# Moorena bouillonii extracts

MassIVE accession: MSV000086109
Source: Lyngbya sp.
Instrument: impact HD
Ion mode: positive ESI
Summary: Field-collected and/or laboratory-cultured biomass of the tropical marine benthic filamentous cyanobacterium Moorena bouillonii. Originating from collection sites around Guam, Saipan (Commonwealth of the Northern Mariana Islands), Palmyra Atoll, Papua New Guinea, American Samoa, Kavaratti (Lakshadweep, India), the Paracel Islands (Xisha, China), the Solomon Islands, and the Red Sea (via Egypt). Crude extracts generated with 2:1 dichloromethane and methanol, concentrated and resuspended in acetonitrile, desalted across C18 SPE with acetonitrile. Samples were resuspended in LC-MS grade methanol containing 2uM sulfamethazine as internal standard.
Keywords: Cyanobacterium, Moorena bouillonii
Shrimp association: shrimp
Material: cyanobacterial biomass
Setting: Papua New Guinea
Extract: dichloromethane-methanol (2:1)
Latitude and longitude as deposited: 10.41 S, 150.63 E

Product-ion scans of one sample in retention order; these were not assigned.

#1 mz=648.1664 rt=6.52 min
data = [(237.0636, 181), (238.0655, 134), (239.0637, 151), (240.0653, 67), (286.9951, 84), (299.0509, 75), (300.0508, 73), (301.0489, 152), (355.0607, 77), (356.0617, 204), (357.0597, 207), (358.0608, 207), (361.0192, 97), (648.1671, 999)]

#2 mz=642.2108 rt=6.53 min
data = [(223.0476, 207), (225.0276, 128), (237.0648, 821), (238.0652, 173), (281.0384, 134), (284.9983, 349), (299.0514, 488), (300.0521, 135), (355.0619, 999), (356.0625, 320), (357.0605, 187), (359.0209, 245), (371.0939, 157), (640.4451, 252)]

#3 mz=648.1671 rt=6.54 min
data = [(225.0457, 50), (237.0644, 185), (238.0668, 92), (239.0636, 148), (286.9948, 84), (299.0521, 65), (300.0514, 73), (301.0497, 122), (355.0613, 115), (356.0627, 131), (357.0601, 220), (358.0609, 178), (359.0576, 79), (648.1668, 999)]

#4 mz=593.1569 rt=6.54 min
data = [(73.0138, 188), (149.0220, 253), (167.0344, 210), (221.0681, 206), (239.0809, 499), (266.9860, 232), (281.0395, 151), (284.9986, 756), (285.9995, 210), (299.0509, 492), (355.0615, 999), (356.0611, 310), (357.0597, 172), (418.9898, 156)]

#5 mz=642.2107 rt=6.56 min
data = [(223.0478, 242), (225.0277, 147), (237.0646, 807), (238.0658, 170), (281.0395, 164), (284.9981, 357), (299.0511, 509), (300.0508, 121), (355.0620, 999), (356.0627, 351), (357.0603, 196), (359.0205, 253), (371.0933, 164), (640.4454, 221)]

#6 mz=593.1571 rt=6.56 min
data = [(73.0135, 179), (149.0226, 224), (167.0348, 239), (221.0684, 221), (239.0808, 443), (266.9865, 303), (284.9980, 864), (285.9977, 214), (299.0509, 499), (300.0514, 168), (355.0615, 999), (356.0625, 339), (357.0595, 188), (418.9892, 171)]

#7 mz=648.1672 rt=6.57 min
data = [(237.0647, 138), (238.0657, 122), (239.0629, 105), (240.0633, 64), (286.9956, 75), (299.0508, 78), (300.0507, 68), (301.0492, 109), (355.0617, 67), (356.0609, 120), (357.0610, 180), (358.0598, 203), (359.0569, 68), (648.1666, 999)]

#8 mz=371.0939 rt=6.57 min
data = [(73.0132, 242), (91.0270, 129), (149.0218, 104), (266.9867, 520), (268.9648, 197), (281.0398, 136), (283.0198, 140), (284.9980, 999), (285.9992, 169), (286.9939, 127), (299.0515, 466), (300.0535, 111), (368.3839, 123), (368.4159, 105)]

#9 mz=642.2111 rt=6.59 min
data = [(223.0479, 236), (225.0280, 145), (237.0646, 870), (238.0656, 192), (281.0391, 163), (284.9980, 394), (299.0510, 500), (300.0518, 136), (355.0618, 999), (356.0624, 380), (357.0601, 189), (359.0210, 256), (371.0935, 157), (640.4456, 137)]

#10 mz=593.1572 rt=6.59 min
data = [(73.0140, 200), (149.0223, 246), (167.0346, 216), (221.0686, 215), (239.0800, 474), (266.9862, 284), (281.0388, 180), (284.9978, 948), (285.9986, 215), (299.0510, 513), (355.0623, 999), (356.0631, 354), (357.0586, 189), (418.9909, 171)]

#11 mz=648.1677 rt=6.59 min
data = [(237.0635, 160), (238.0659, 117), (239.0634, 209), (286.9963, 100), (299.0506, 88), (300.0508, 95), (301.0485, 128), (355.0607, 99), (356.0626, 157), (357.0604, 319), (358.0606, 253), (359.0582, 89), (361.0188, 77), (648.1658, 999)]

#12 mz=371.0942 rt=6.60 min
data = [(73.0139, 242), (149.0212, 85), (167.0354, 103), (266.9868, 229), (268.9677, 174), (281.0365, 152), (284.9979, 999), (285.9980, 178), (286.9920, 130), (299.0508, 262), (300.0525, 93), (355.0679, 90), (368.3845, 86), (368.4196, 200)]

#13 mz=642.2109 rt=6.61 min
data = [(223.0478, 241), (225.0275, 152), (237.0645, 835), (238.0654, 176), (281.0392, 139), (284.9979, 400), (299.0508, 472), (300.0515, 129), (355.0617, 999), (356.0625, 355), (357.0597, 204), (359.0206, 254), (371.0937, 147), (640.4455, 134)]

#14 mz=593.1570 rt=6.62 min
data = [(73.0140, 126), (149.0228, 198), (167.0347, 218), (221.0685, 239), (239.0802, 449), (266.9865, 269), (281.0388, 164), (284.9981, 721), (285.9988, 219), (299.0508, 496), (355.0613, 999), (356.0619, 345), (357.0593, 180), (418.9890, 195)]

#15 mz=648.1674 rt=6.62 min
data = [(237.0648, 209), (238.0658, 131), (239.0628, 161), (286.9973, 109), (299.0542, 68), (300.0530, 74), (301.0486, 129), (355.0616, 106), (356.0622, 147), (357.0596, 248), (358.0600, 229), (359.0590, 78), (361.0195, 85), (648.1669, 999)]

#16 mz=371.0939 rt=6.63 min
data = [(73.0147, 120), (266.9872, 401), (267.9818, 89), (268.9677, 246), (270.9596, 89), (281.0391, 108), (283.0178, 94), (284.9975, 999), (285.9983, 210), (286.9983, 82), (299.0504, 319), (300.0506, 73), (355.0596, 82), (368.4209, 163)]

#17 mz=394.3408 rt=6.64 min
data = [(134.0720, 151), (135.0751, 11), (322.2430, 34), (323.2504, 36), (324.2532, 9), (394.3406, 999)]

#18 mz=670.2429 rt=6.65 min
data = [(181.0520, 177), (184.8696, 188), (283.2520, 364), (284.2585, 208), (310.2750, 129), (311.2848, 999), (312.2923, 188), (355.0598, 174), (359.0215, 151), (613.5043, 140), (650.5550, 220), (668.5574, 404), (668.6048, 293), (668.6965, 140)]

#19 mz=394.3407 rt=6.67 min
data = [(134.0721, 149), (135.0759, 16), (322.2436, 45), (323.2502, 37), (324.2530, 8), (394.3406, 999)]

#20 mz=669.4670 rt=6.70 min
data = [(173.1333, 33), (181.0608, 22), (221.0963, 22), (254.2320, 34), (283.2552, 108), (284.2555, 25), (284.8013, 24), (311.2834, 107), (355.0662, 28), (359.0190, 22), (622.0250, 32), (666.4870, 23), (667.4637, 22), (669.4657, 999)]

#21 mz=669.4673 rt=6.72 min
data = [(115.0834, 12), (162.8840, 12), (173.1318, 35), (221.1383, 14), (283.2491, 68), (284.8018, 25), (311.2856, 76), (359.0233, 13), (394.3436, 13), (622.0110, 15), (650.5489, 26), (667.6036, 12), (669.4667, 999)]

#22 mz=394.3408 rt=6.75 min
data = [(134.0722, 159), (135.0754, 15), (322.2435, 46), (323.2501, 39), (324.2540, 9), (394.3407, 999)]

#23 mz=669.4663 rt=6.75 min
data = [(115.0862, 22), (173.1343, 31), (214.1398, 22), (239.0821, 14), (283.2498, 44), (284.8015, 24), (299.0531, 12), (311.2843, 46), (355.0640, 12), (394.3423, 21), (622.0274, 11), (650.5463, 12), (666.4597, 14), (669.4667, 999)]

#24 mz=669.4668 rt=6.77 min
data = [(115.0876, 10), (173.1326, 53), (214.1398, 11), (231.1780, 10), (283.2532, 33), (284.2537, 14), (311.2888, 48), (359.0285, 11), (650.5317, 13), (666.4943, 11), (666.5781, 9), (667.3388, 12), (667.4939, 13), (669.4676, 999)]

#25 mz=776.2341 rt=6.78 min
data = [(223.0477, 332), (281.0394, 107), (284.9989, 260), (299.0518, 423), (300.0517, 130), (355.0626, 999), (356.0632, 303), (357.0591, 183), (359.0212, 393), (360.0235, 107), (371.0938, 303), (372.0970, 103), (429.0809, 166), (773.7772, 107)]

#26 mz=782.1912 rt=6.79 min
data = [(223.0506, 59), (299.0566, 51), (301.0491, 60), (355.0625, 93), (356.0632, 79), (357.0602, 199), (358.0584, 60), (359.0246, 42), (361.0216, 62), (372.0947, 44), (373.0895, 49), (431.0855, 60), (432.0816, 35), (782.1893, 999)]

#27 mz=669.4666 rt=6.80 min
data = [(115.0849, 19), (173.1321, 25), (283.2489, 45), (284.2563, 17), (284.8008, 21), (311.2846, 33), (355.0588, 12), (622.0352, 14), (650.5569, 12), (666.4678, 12), (667.3590, 15), (667.4156, 12), (667.4745, 13), (669.4670, 999)]

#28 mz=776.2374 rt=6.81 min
data = [(223.0472, 322), (225.0296, 156), (281.0385, 163), (284.9992, 217), (299.0515, 485), (300.0498, 131), (341.0121, 136), (355.0624, 999), (356.0630, 380), (357.0594, 221), (359.0201, 361), (371.0933, 342), (372.0936, 150), (429.0822, 243)]

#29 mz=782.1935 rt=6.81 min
data = [(223.0481, 55), (299.0505, 57), (300.0519, 55), (301.0513, 74), (302.0452, 49), (355.0619, 62), (356.0641, 99), (357.0609, 164), (358.0585, 72), (359.0208, 42), (360.0182, 50), (361.0167, 46), (373.0906, 44), (782.1913, 999)]

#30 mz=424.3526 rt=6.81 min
data = [(114.0991, 51), (184.8705, 30), (200.0893, 138), (312.2222, 999), (313.2255, 265), (314.2321, 36), (352.2560, 135), (353.2598, 67), (424.3530, 176)]

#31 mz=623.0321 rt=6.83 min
data = [(289.9314, 51), (331.9451, 116), (351.9513, 80), (393.9640, 199), (413.9716, 127), (415.9675, 116), (455.9835, 177), (457.9797, 52), (475.9902, 188), (477.9856, 313), (540.0045, 862), (541.0082, 88), (558.0151, 295), (623.0317, 999)]

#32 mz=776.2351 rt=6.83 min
data = [(223.0481, 188), (281.0393, 111), (284.9982, 183), (299.0500, 451), (341.0092, 103), (355.0623, 999), (356.0629, 264), (357.0583, 191), (359.0213, 362), (360.0229, 114), (371.0939, 225), (429.0842, 179), (430.0854, 114), (773.7770, 140)]

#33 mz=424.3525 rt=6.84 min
data = [(200.0893, 132), (201.0922, 32), (312.2220, 999), (313.2253, 231), (352.2534, 147), (353.2578, 50), (424.3517, 262)]

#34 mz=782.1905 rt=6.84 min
data = [(223.0484, 57), (284.8020, 57), (300.0543, 69), (301.0464, 94), (355.0535, 65), (356.0609, 120), (357.0619, 205), (358.0602, 137), (359.0227, 72), (360.0202, 65), (361.0137, 143), (779.5242, 51), (780.5040, 51), (782.1863, 999)]

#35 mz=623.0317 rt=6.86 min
data = [(289.9319, 54), (331.9445, 111), (351.9523, 83), (393.9637, 189), (413.9712, 133), (415.9662, 130), (455.9833, 173), (457.9783, 58), (475.9902, 194), (477.9861, 317), (540.0040, 895), (541.0063, 94), (558.0150, 280), (623.0312, 999)]

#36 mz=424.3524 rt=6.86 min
data = [(200.0891, 116), (312.2221, 999), (313.2253, 249), (314.2298, 42), (352.2553, 170), (353.2610, 54), (424.3520, 247)]

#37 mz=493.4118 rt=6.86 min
data = [(100.0481, 220), (237.0990, 52), (250.1473, 69), (308.1913, 476), (309.1915, 140), (321.2407, 71), (322.2439, 89), (336.2569, 49), (381.2849, 132), (392.3271, 81), (420.3212, 731), (421.3245, 304), (491.3628, 48), (493.4120, 999)]

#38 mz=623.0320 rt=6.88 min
data = [(289.9318, 65), (331.9452, 116), (351.9508, 85), (393.9637, 218), (413.9710, 133), (415.9672, 125), (455.9838, 173), (457.9785, 57), (475.9904, 209), (477.9852, 320), (540.0042, 920), (541.0063, 101), (558.0150, 318), (623.0315, 999)]

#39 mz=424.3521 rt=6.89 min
data = [(200.0891, 137), (312.2220, 999), (313.2253, 251), (314.2275, 37), (352.2560, 212), (353.2570, 43), (424.3510, 213)]

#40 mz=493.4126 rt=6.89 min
data = [(100.0471, 270), (168.0599, 114), (250.1455, 86), (308.1895, 499), (309.1949, 146), (321.2374, 112), (322.2459, 122), (336.2665, 54), (381.2805, 82), (392.3275, 114), (393.3313, 58), (420.3199, 976), (421.3235, 275), (493.4106, 999)]

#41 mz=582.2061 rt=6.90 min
data = [(237.0647, 999), (238.0664, 200), (239.0630, 122), (311.0877, 62)]

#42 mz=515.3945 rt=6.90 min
data = [(97.0711, 28), (149.0219, 74), (167.0382, 27), (193.0628, 43), (197.0636, 27), (209.0614, 35), (225.0275, 36), (251.0353, 37), (281.0409, 35), (299.0504, 107), (344.9679, 31), (513.4073, 31), (515.3948, 999)]

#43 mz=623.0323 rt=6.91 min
data = [(289.9322, 48), (331.9444, 93), (351.9525, 72), (393.9644, 190), (413.9721, 126), (415.9666, 115), (455.9831, 163), (457.9794, 56), (475.9901, 172), (477.9859, 341), (540.0040, 856), (541.0082, 94), (558.0148, 266), (623.0312, 999)]

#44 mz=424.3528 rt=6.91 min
data = [(200.0897, 144), (312.2223, 999), (313.2264, 233), (352.2551, 178), (424.3513, 203)]

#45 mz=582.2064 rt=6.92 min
data = [(237.0644, 999), (238.0657, 223), (239.0625, 106), (311.0871, 55)]

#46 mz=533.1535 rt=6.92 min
data = [(149.0221, 81), (163.0399, 69), (181.0503, 72), (207.0160, 76), (221.0703, 75), (223.0491, 85), (225.0268, 307), (237.0646, 999), (238.0653, 211), (239.0775, 127), (241.0245, 100), (284.9978, 64), (311.0882, 222), (312.0899, 64)]

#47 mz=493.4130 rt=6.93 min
data = [(72.0089, 59), (100.0462, 234), (101.0510, 60), (137.0340, 63), (168.0598, 123), (308.1910, 451), (309.1929, 140), (321.2393, 103), (322.2433, 90), (381.2831, 151), (392.3215, 114), (420.3211, 667), (421.3291, 209), (493.4124, 999)]

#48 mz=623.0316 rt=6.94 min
data = [(289.9320, 83), (331.9442, 132), (351.9521, 101), (353.9483, 54), (393.9645, 237), (413.9717, 155), (415.9666, 142), (455.9837, 225), (475.9899, 242), (477.9864, 382), (540.0042, 999), (541.0067, 115), (558.0151, 310), (623.0314, 988)]

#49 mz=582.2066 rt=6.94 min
data = [(237.0647, 999), (238.0653, 254), (239.0625, 111), (311.0872, 67)]

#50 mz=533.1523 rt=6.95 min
data = [(149.0216, 76), (163.0388, 58), (181.0509, 88), (207.0155, 54), (223.0452, 76), (225.0270, 310), (226.0252, 87), (237.0645, 999), (238.0645, 160), (239.0791, 142), (241.0243, 75), (311.0876, 269), (312.0880, 113), (359.0211, 83)]

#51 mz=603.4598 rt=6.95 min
data = [(105.0407, 24), (109.0729, 21), (177.0794, 21), (291.1824, 234), (292.1841, 71), (293.1932, 22), (313.2643, 32), (347.2156, 34), (374.2602, 23), (437.1852, 26), (600.5521, 32), (601.4854, 38), (601.5427, 24), (603.4590, 999)]

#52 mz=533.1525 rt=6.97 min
data = [(163.0401, 83), (167.0344, 71), (181.0517, 115), (207.0136, 77), (221.0679, 80), (225.0267, 243), (226.0268, 81), (237.0646, 999), (238.0643, 219), (239.0776, 145), (241.0222, 136), (311.0885, 317), (312.0869, 95), (359.0200, 90)]

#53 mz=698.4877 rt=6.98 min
data = [(115.0840, 15), (173.1320, 19), (190.8819, 26), (214.1375, 19), (311.2843, 57), (312.2885, 20), (355.0623, 32), (369.1780, 14), (695.1468, 32), (696.1367, 27), (696.5279, 15), (696.6539, 45), (696.7392, 47), (698.4884, 999)]

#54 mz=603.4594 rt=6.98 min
data = [(151.0521, 28), (211.0750, 27), (276.2174, 24), (291.1814, 306), (292.1861, 93), (313.2690, 42), (314.2653, 24), (347.2124, 81), (600.5002, 60), (600.5502, 57), (600.6047, 28), (601.3840, 26), (601.4816, 104), (603.4591, 999)]

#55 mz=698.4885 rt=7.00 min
data = [(137.0342, 24), (173.1340, 24), (191.8873, 19), (231.1765, 18), (289.2210, 21), (311.2823, 112), (371.0847, 23), (611.6495, 31), (695.1349, 37), (696.1400, 37), (696.5280, 19), (696.6510, 62), (696.7397, 50), (698.4876, 999)]

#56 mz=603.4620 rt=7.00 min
data = [(123.0143, 47), (123.0930, 22), (291.1832, 265), (292.1851, 49), (320.2443, 36), (347.2122, 64), (374.2615, 39), (417.3604, 23), (600.5514, 49), (601.4689, 122), (601.5229, 67), (603.4605, 999)]

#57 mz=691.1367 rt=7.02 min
data = [(173.1316, 33), (190.8842, 47), (223.0479, 64), (225.0444, 39), (284.9999, 37), (299.0492, 78), (300.0512, 37), (301.0512, 58), (355.0630, 87), (356.0616, 86), (357.0608, 76), (358.0606, 34), (431.0840, 32), (691.1381, 999)]

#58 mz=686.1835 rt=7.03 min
data = [(223.0477, 668), (224.0465, 131), (225.0285, 340), (281.0392, 270), (284.9995, 190), (297.0714, 114), (299.0508, 709), (300.0499, 255), (355.0620, 999), (356.0625, 249), (357.0621, 143), (359.0170, 138), (371.0955, 148), (429.0836, 221)]

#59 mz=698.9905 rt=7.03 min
data = [(115.0854, 29), (173.1317, 39), (190.8843, 28), (311.2815, 111), (312.2878, 41), (355.0611, 36), (371.0956, 27), (611.6505, 33), (696.1401, 60), (696.4902, 30), (696.6572, 58), (696.7372, 101), (697.4664, 43), (698.9885, 999)]

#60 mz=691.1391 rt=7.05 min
data = [(190.8841, 38), (223.0469, 86), (224.0490, 37), (225.0302, 41), (225.0456, 49), (227.0247, 26), (299.0524, 69), (300.0514, 67), (301.0496, 83), (355.0613, 75), (356.0634, 52), (357.0596, 93), (373.0958, 29), (691.1380, 999)]
